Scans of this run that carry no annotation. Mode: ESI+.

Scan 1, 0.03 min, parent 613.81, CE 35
482.952, 100

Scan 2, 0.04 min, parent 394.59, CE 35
367.978, 100

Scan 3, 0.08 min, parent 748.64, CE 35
269.803, 100

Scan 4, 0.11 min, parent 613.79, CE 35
391.546, 100

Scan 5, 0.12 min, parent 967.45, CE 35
602.222, 100

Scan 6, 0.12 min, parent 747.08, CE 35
198.582, 100

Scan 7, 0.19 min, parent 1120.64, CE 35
971.877, 100

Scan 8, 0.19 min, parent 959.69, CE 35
392.287, 100

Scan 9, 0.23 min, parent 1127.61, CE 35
323.197, 100

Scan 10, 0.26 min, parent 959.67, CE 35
616.520, 100

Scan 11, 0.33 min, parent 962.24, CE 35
645.620, 100

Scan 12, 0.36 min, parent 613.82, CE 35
256.364, 100
485.979, 33

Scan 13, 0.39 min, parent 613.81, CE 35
239.422, 26
241.395, 100

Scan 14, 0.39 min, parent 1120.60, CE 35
742.725, 100
966.350, 9

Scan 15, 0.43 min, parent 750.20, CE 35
448.889, 67
679.583, 100

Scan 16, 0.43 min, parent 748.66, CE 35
373.038, 100

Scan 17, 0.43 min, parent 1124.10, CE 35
350.043, 100

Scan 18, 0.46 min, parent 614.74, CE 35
299.357, 100

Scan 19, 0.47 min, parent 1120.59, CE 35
1090.623, 100

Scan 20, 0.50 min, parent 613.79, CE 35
579.722, 100

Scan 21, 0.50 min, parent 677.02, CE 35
329.199, 100
364.164, 25

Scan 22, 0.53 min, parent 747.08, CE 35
601.111, 100
653.231, 86

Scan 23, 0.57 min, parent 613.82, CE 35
601.154, 37
602.511, 100

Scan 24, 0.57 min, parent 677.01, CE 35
286.767, 100

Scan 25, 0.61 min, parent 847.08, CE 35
728.902, 100

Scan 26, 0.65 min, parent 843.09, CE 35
672.632, 100

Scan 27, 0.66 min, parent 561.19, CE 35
384.132, 100

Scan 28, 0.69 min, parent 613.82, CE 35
212.014, 100

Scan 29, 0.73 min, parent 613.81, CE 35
494.784, 100

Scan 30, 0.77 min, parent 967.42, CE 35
613.952, 100

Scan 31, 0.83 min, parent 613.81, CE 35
440.574, 100

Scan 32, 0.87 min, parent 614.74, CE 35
187.201, 100
529.436, 18

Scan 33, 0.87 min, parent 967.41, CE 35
616.565, 46
617.530, 100

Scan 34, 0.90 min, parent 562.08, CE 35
325.990, 100

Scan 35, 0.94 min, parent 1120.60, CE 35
368.574, 100

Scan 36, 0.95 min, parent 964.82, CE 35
883.936, 100

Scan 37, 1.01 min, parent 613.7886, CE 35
480.542, 100

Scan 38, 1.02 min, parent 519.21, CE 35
407.261, 9
514.102, 100

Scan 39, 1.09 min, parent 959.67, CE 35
251.358, 47
351.943, 44
503.585, 100

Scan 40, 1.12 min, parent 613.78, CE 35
289.581, 100

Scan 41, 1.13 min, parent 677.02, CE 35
299.092, 26
447.239, 100

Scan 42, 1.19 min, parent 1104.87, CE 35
413.419, 82
570.379, 100

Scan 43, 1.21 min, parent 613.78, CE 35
330.510, 32
489.108, 100

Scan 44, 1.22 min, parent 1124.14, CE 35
646.567, 92
881.208, 69
1000.698, 100

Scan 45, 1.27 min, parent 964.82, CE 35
928.254, 100

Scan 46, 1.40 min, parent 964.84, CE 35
277.209, 100
533.810, 51

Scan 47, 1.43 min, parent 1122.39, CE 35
809.379, 100

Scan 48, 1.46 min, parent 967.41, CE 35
818.213, 79
838.194, 93
963.148, 100

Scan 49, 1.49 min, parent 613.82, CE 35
389.382, 29
451.836, 41
516.789, 100

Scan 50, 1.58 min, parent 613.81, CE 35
310.428, 100

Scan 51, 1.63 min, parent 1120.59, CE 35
1061.638, 100

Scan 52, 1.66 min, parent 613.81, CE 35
446.524, 100
553.442, 21

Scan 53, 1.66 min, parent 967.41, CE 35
446.271, 100

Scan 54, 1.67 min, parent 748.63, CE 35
628.355, 100

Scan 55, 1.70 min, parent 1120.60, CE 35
671.115, 100
986.369, 21

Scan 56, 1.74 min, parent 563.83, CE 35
146.369, 100

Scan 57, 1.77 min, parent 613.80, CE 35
443.117, 100

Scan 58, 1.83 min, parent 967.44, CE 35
523.287, 100

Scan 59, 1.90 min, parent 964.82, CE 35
294.212, 100

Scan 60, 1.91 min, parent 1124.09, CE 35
341.312, 100

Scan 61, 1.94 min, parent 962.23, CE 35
809.556, 100

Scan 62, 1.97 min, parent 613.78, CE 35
263.860, 100
322.516, 75
402.599, 45

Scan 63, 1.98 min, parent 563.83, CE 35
159.660, 96
232.377, 100

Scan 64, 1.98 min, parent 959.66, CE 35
582.923, 100

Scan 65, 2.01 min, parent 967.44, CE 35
767.183, 100

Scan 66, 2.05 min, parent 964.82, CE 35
355.527, 74
415.505, 28
736.986, 100

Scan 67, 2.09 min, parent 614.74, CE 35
327.548, 100

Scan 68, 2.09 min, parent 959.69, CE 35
531.855, 100

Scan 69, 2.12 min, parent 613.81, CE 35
247.472, 100
272.312, 83

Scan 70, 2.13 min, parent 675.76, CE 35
243.662, 100
503.092, 56

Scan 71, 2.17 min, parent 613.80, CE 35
519.760, 100

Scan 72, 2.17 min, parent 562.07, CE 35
267.901, 100
326.384, 69

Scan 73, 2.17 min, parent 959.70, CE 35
360.875, 100
540.430, 32

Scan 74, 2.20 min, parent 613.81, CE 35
566.655, 100

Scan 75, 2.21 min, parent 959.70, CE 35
826.316, 100

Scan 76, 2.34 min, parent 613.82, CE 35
453.810, 100
610.864, 45

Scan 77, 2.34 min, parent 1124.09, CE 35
750.473, 100

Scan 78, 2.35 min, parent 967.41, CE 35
516.310, 100

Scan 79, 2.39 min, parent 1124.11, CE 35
764.273, 40
885.356, 100

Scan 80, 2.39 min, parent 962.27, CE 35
474.613, 100

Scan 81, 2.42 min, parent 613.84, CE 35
551.277, 100

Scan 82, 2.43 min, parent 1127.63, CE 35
988.715, 100
1118.711, 65

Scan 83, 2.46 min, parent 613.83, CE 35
205.543, 100

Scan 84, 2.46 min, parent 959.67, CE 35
821.484, 100

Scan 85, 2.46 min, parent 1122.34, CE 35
382.018, 39
430.714, 26
954.540, 100

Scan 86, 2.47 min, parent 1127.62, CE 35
1114.998, 100

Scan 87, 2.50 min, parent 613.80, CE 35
380.188, 100

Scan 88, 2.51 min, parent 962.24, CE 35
713.924, 52
756.048, 100
956.834, 63

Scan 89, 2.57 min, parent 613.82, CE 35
286.186, 100

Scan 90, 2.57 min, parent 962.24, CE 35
420.483, 100
668.727, 83

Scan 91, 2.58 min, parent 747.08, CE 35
197.030, 98
349.076, 100

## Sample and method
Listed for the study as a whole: food metagenome, blank sample
Acquired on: LTQ-FT (Thermo Fisher Scientific)
This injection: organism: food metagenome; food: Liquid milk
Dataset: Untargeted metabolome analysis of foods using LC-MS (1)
